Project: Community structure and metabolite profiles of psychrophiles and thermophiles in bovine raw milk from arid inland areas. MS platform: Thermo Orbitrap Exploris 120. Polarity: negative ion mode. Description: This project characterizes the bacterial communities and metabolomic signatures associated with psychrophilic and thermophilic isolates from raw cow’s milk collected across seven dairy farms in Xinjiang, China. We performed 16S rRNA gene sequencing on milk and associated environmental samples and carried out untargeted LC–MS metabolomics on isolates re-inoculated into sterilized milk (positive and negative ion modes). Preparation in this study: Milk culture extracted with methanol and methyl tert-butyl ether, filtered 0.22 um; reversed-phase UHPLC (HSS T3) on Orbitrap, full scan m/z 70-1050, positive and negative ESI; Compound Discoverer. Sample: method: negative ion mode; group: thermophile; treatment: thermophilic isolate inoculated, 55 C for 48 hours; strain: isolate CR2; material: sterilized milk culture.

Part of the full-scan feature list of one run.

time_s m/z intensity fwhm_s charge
326 269.028 4.4e4 73 -
326 349.216 4.3e4 3 -
326 522.202 4.0e4 3 -
326 677.371 2.6e4 9 -
326 630.389 1.8e4 3 -
326 213.056 1.7e4 2 -
326 429.298 8.9e4 2 1
326 171.067 2.0e4 4 -
326 473.328 1.1e5 3 1
326 918.524 4.6e4 3 -
326 377.086 3.4e4 37 -
326 920.523 2.6e4 3 -
326 403.307 1.9e4 5 -
327 438.193 9.3e4 9 -
327 325.239 8.2e4 7 -
327 307.192 8.2e4 5 -
327 456.208 2.6e4 6 -
327 396.062 1.8e5 31 -
327 481.258 1.6e5 3 1
327 255.197 6.8e4 4 -
327 509.295 6.1e4 4 -
327 442.105 2.8e4 7 -
327 737.160 2.3e4 2 -
328 439.178 1.6e5 6 1
328 218.029 4.8e4 2 -
328 383.187 4.7e4 5 -
328 932.540 2.9e4 2 -
328 232.925 2.8e4 13 -
328 628.374 2.5e4 9 -
328 274.882 2.4e4 8 -
328 592.297 2.3e4 5 -
328 592.468 2.1e4 3 -
328 452.279 1.9e4 4 -
328 913.202 6.2e4 3 1
328 256.094 4.5e4 21 -
328 414.201 2.7e4 7 -
328 460.010 2.4e4 3 -
328 603.073 2.1e4 6 -
328 224.028 1.5e5 3 1
328 469.258 1.5e5 3 1
328 225.026 1.3e5 2 -
328 285.066 5.5e4 3 -
328 913.530 3.4e4 2 1
328 489.214 3.2e4 3 -
328 318.888 2.3e4 2 -
328 417.182 2.0e4 5 -
328 419.198 1.9e4 2 -
328 515.061 1.8e4 7 -
329 865.185 1.2e5 2 1
329 501.055 1.0e5 24 -
329 238.084 3.0e4 18 -
329 279.197 2.5e4 4 -
329 484.210 2.4e4 3 -
329 503.100 2.4e4 2 -
329 331.250 2.3e4 3 -
329 270.977 2.2e4 3 -
329 521.295 2.1e4 7 -
329 127.898 1.9e4 9 -
329 587.127 1.9e4 3 -
329 393.138 1.7e4 1 -
329 335.224 4.4e4 4 -
329 303.234 3.2e4 9 -
329 341.234 3.1e4 2 -
329 329.153 2.2e4 7 -
329 196.985 2.1e4 7 -
329 609.308 2.1e4 1 -
329 389.189 5.9e4 2 -
329 242.056 3.1e4 2 -
329 445.188 2.4e4 10 -
329 334.051 2.4e4 7 -
329 587.331 2.3e4 5 -
329 515.123 1.9e4 7 -
330 281.213 4.6e4 4 -
330 848.651 2.0e4 3 -
330 423.200 1.8e4 2 -
330 502.281 4.1e4 2 -
330 554.180 2.6e4 14 -
330 437.161 2.5e4 23 -
330 355.224 1.8e4 2 -
330 421.184 1.8e4 2 -
330 642.364 1.1e5 32 -
330 763.152 5.2e4 3 -
330 267.197 3.7e4 3 -
330 327.218 3.0e4 10 -
330 562.238 2.6e4 4 -
330 605.032 2.6e4 11 -
330 297.077 2.5e4 3 -
330 627.320 2.4e4 7 -
331 323.169 5.3e4 9 -
331 285.077 4.6e4 2 -
331 527.114 2.8e4 4 -
331 257.070 2.6e4 2 -
331 847.648 2.6e4 10 -
331 243.197 9.8e4 4 -
331 297.085 5.0e4 2 -
331 699.140 4.7e4 2 -
331 156.978 3.0e4 21 -
331 125.025 2.8e4 6 -
331 199.852 2.3e4 2 -
331 112.988 2.1e4 11 -
331 158.083 2.0e4 5 -
331 411.095 1.7e5 3 -
331 457.188 1.7e5 55 1
331 177.092 1.0e5 3 -
331 379.157 8.7e4 3 -
331 396.147 4.5e4 4 -
331 318.888 2.9e4 4 -
331 356.020 2.8e4 19 -
331 379.281 2.7e4 8 -
331 503.100 2.4e4 2 -
331 278.221 2.4e4 5 -
331 599.223 2.3e4 2 -
331 492.364 2.3e4 4 -
331 359.223 2.1e4 4 -
331 274.882 2.1e4 3 -
331 403.203 1.9e4 3 -
331 713.310 3.0e5 5 1
331 257.213 9.3e4 9 -
331 347.057 7.0e4 2 -
331 217.854 4.7e4 6 -
331 507.274 4.6e4 2 -
331 773.275 4.5e4 3 1
331 806.503 4.2e4 2 1
331 485.135 3.3e4 3 -
331 371.125 3.1e4 2 -
331 214.860 2.7e4 4 -
331 163.841 2.6e4 4 -
331 344.253 2.4e4 2 -
331 379.269 2.4e4 8 -
331 503.078 2.3e4 1 -
331 278.185 2.0e4 2 -
332 291.197 2.2e5 4 -
332 671.262 9.3e4 4 1
332 255.066 8.8e4 2 -
332 296.086 8.7e4 3 -
332 191.108 6.3e4 3 -
332 451.087 4.4e4 4 -
332 691.360 3.4e4 3 -
332 643.445 3.2e4 2 -
332 215.033 2.0e4 4 -
332 644.961 7.5e4 2 -
332 369.128 6.4e4 2 -
332 412.097 5.9e4 3 -
332 502.057 5.5e4 26 -
332 579.285 2.8e4 2 -
332 653.282 1.9e4 2 -
332 325.203 1.1e5 3 1
332 277.182 9.2e4 4 -
332 791.287 8.1e4 5 1
332 571.291 4.1e4 3 -
332 977.214 4.0e4 4 -
332 716.525 2.6e4 1 -
332 155.866 2.2e4 4 -
333 525.117 1.1e5 44 -
333 624.353 1.0e5 13 -
333 292.201 4.4e4 4 -
333 651.436 3.5e4 5 -
333 180.067 2.7e4 4 -
333 314.065 4.9e4 1 -
333 375.276 3.7e4 5 -
333 144.046 2.6e4 4 -
333 560.311 2.3e4 9 -
333 460.010 2.0e4 2 -
333 113.025 2.9e4 203 -
333 257.176 2.9e4 3 -
333 523.311 2.8e4 3 -
333 639.281 2.1e4 3 -
333 223.134 9.2e4 3 -
333 753.361 4.4e4 2 -
333 337.239 3.7e4 5 -
333 300.255 3.0e4 3 -
333 657.012 2.6e4 6 -
333 122.000 2.3e4 3 -
333 439.196 2.3e4 19 -
333 181.072 2.2e4 3 -
334 789.292 1.1e5 3 1
334 929.197 7.7e4 3 1
334 771.281 7.6e4 2 1
334 409.100 7.4e4 2 -
334 417.099 6.1e4 3 -
334 343.083 5.4e4 2 -
334 202.044 4.2e4 26 -
334 663.392 2.9e4 21 -
334 627.319 2.5e4 4 -
334 700.531 2.4e4 3 -
334 669.267 1.3e5 2 1
334 427.078 6.9e4 3 -
334 437.196 3.6e4 7 -
334 519.016 3.0e4 1 -
334 729.233 2.4e4 2 -
334 597.227 2.4e4 1 -
334 313.148 2.3e4 2 -
334 411.208 2.2e4 5 -
334 212.104 2.0e4 6 -
334 196.910 1.9e4 3 -
334 123.902 1.3e5 70 -
334 481.258 1.2e5 2 1
334 464.075 1.1e5 3 -
334 189.023 3.8e4 2 -
334 355.225 2.7e4 5 -
334 377.162 2.7e4 2 -
335 437.057 9.6e4 3 -
335 307.192 8.3e4 3 1
335 269.046 4.7e4 3 -
335 439.053 3.6e4 2 -
335 345.099 3.1e4 2 -
335 441.211 2.9e4 23 -
335 431.209 2.3e4 3 -
335 431.266 5.3e4 3 -
335 414.201 2.3e4 3 -
335 603.073 2.1e4 4 -
335 654.164 2.0e4 2 -
335 407.088 4.8e4 25 -
335 281.213 2.7e4 5 -
335 788.546 2.1e4 5 -
336 507.274 9.1e4 2 1
336 478.295 5.7e4 5 -
336 424.078 5.5e4 22 -
336 521.296 3.2e4 2 -
336 475.200 3.1e4 27 -
336 405.262 3.0e4 2 -
336 447.120 2.7e4 2 -
336 633.356 2.6e4 2 -
336 342.265 1.8e5 3 1
336 495.274 4.9e4 4 -
336 661.178 4.1e4 2 -
336 156.978 2.8e4 8 -
336 382.988 2.7e4 6 -
336 155.866 2.5e4 6 -
336 242.177 2.3e4 4 -
336 691.540 2.2e4 3 -
336 613.265 2.1e4 2 -
336 454.195 1.8e4 3 -
336 335.052 7.8e4 3 -
336 301.000 2.1e4 6 -
336 437.223 1.4e5 2 1
336 343.249 1.1e5 4 1
336 633.155 9.6e4 2 1
336 827.164 4.6e4 2 -
336 715.115 3.1e4 1 -
336 554.180 2.8e4 11 -
336 154.948 2.8e4 25 -
337 660.174 1.1e5 2 -
337 865.184 3.4e4 6 -
337 913.202 3.3e4 7 -
337 145.051 3.1e4 8 -
337 198.068 2.5e4 2 -
337 433.237 8.5e4 6 -
337 381.175 6.4e4 20 -
337 151.015 3.5e4 24 -
337 334.051 2.7e4 4 -
337 180.067 2.6e4 4 -
337 134.048 2.5e4 8 -
337 410.224 2.1e4 2 -
337 778.562 2.0e4 7 -
337 537.989 1.8e4 2 -
337 423.081 1.1e5 36 -
337 398.059 7.8e4 33 -
337 125.900 7.0e4 61 -
337 993.209 4.5e4 3 -
337 422.217 2.4e4 3 -
337 112.988 2.0e4 2 -
338 529.058 1.2e5 3 1
338 293.121 5.7e4 3 -
338 419.302 3.7e4 4 -
338 638.279 3.7e4 9 -
338 299.224 3.1e4 6 -
338 385.308 2.8e4 2 -
338 943.284 2.5e4 2 -
338 583.338 2.5e4 4 -
338 127.898 2.0e4 3 -
338 569.364 1.9e4 4 -
338 446.224 1.9e4 3 -
338 559.179 1.4e5 2 1
338 861.392 6.0e4 2 1
338 440.209 5.9e4 6 -
338 405.189 3.7e4 13 -
338 562.239 2.7e4 4 -
338 432.334 2.6e4 3 -
338 325.203 2.2e4 3 -
338 405.090 2.7e5 38 -
338 421.237 2.8e4 5 -
338 255.197 2.7e4 2 -
338 144.046 2.1e4 3 -
338 183.005 2.1e4 4 -
338 597.307 4.3e4 2 -
338 419.199 3.8e4 8 -
338 641.268 2.8e4 3 -
338 889.498 2.6e4 3 -
338 277.183 2.5e4 2 -
338 146.994 2.0e4 3 -
338 543.290 2.0e4 3 -
339 556.319 4.7e4 12 -
339 581.184 3.4e4 2 -
339 457.236 3.3e4 2 -
339 164.072 1.9e4 3 -
339 423.287 4.3e4 5 -
339 621.439 3.4e4 14 -
339 649.126 3.3e4 3 -
339 300.255 2.2e4 3 -
339 531.307 2.2e4 2 -
339 142.929 2.1e4 4 -
339 211.099 1.8e4 2 -
339 433.194 2.2e4 3 -
339 662.379 2.1e4 5 -
340 483.274 1.9e5 3 1
340 312.227 3.2e4 4 -
340 369.138 2.4e4 4 -
340 447.107 2.1e4 5 -
340 929.608 2.0e4 4 -
340 408.191 2.6e5 16 -
340 304.044 1.7e5 2 1
340 459.205 1.2e5 9 -
340 763.152 4.0e4 6 -
340 396.219 2.6e4 4 -
340 480.310 2.4e4 3 -
340 828.577 2.3e4 3 -
340 317.213 6.8e4 3 -
340 568.359 5.2e4 22 -
340 210.078 3.2e4 2 -
340 456.207 2.6e4 10 -
340 763.397 2.2e4 3 -
341 315.255 9.8e4 4 1
341 418.203 8.3e4 19 -
341 977.215 3.5e4 7 -
341 427.177 3.2e4 14 -
341 239.068 2.4e4 4 -
341 421.981 2.3e4 2 -
341 281.046 1.2e5 2 1
341 395.245 4.4e4 3 -
341 713.295 4.0e4 2 -
341 437.211 3.5e4 2 -
341 697.393 3.2e4 3 -
341 756.564 3.1e4 7 -
341 616.362 3.0e4 7 -
341 755.340 2.0e5 2 1
341 379.192 1.7e5 3 1
341 359.084 1.2e5 35 -
341 425.212 7.5e4 4 -
341 833.318 6.4e4 2 1
341 453.126 6.4e4 2 -
341 815.308 4.0e4 2 -
341 816.309 3.5e4 2 -
341 788.546 3.0e4 3 -
341 820.565 2.5e4 6 -
341 528.088 2.2e5 3 1
341 660.273 7.3e4 3 1
341 711.338 6.1e4 4 -
341 583.029 6.0e4 3 -
341 337.185 4.6e4 10 -
341 623.194 4.4e4 2 -
341 361.201 4.3e4 3 -
341 615.355 4.3e4 2 -
341 463.328 4.0e4 4 -
341 421.186 3.2e4 3 -
341 178.051 3.1e4 2 -
341 335.224 3.1e4 4 -
341 700.531 3.0e4 3 -
342 117.929 2.2e5 14 -
342 501.071 1.7e5 4 -
342 578.313 1.5e5 3 1
342 491.091 1.0e5 3 -
342 605.332 9.4e4 3 1
342 118.927 6.8e4 11 -
342 588.340 4.5e4 2 -
342 459.370 4.4e4 1 -
342 365.270 3.8e4 2 -
342 403.307 3.6e4 4 -
342 691.138 3.6e4 5 -
342 331.187 3.6e4 2 -
342 473.183 3.4e4 15 -
342 527.114 3.3e4 4 -
342 484.210 3.3e4 12 -
342 793.297 3.2e4 3 -
342 515.061 2.7e4 4 -
342 714.509 2.6e4 5 -
342 594.317 2.3e4 3 -
342 275.202 2.1e5 3 1
342 393.138 9.3e4 3 1
342 429.193 6.7e4 31 -
342 599.044 5.2e4 28 -
342 341.234 4.7e4 4 -
342 171.103 4.6e4 7 -
342 641.093 4.4e4 26 -
342 167.837 1.8e5 67 -
342 457.025 1.4e5 34 1
342 329.190 1.2e5 3 -
342 188.018 4.6e4 2 -
342 360.085 3.9e4 11 -
342 301.239 3.8e4 10 -
342 383.187 3.2e4 4 -
342 472.389 3.1e4 2 -
342 437.196 3.0e4 2 -
342 891.177 2.8e4 1 -
342 395.045 2.6e4 3 -
342 406.221 2.6e4 3 -
342 334.051 2.6e4 4 -
343 313.072 1.4e5 3 -
343 503.064 5.2e4 3 -
343 410.163 3.7e4 2 -
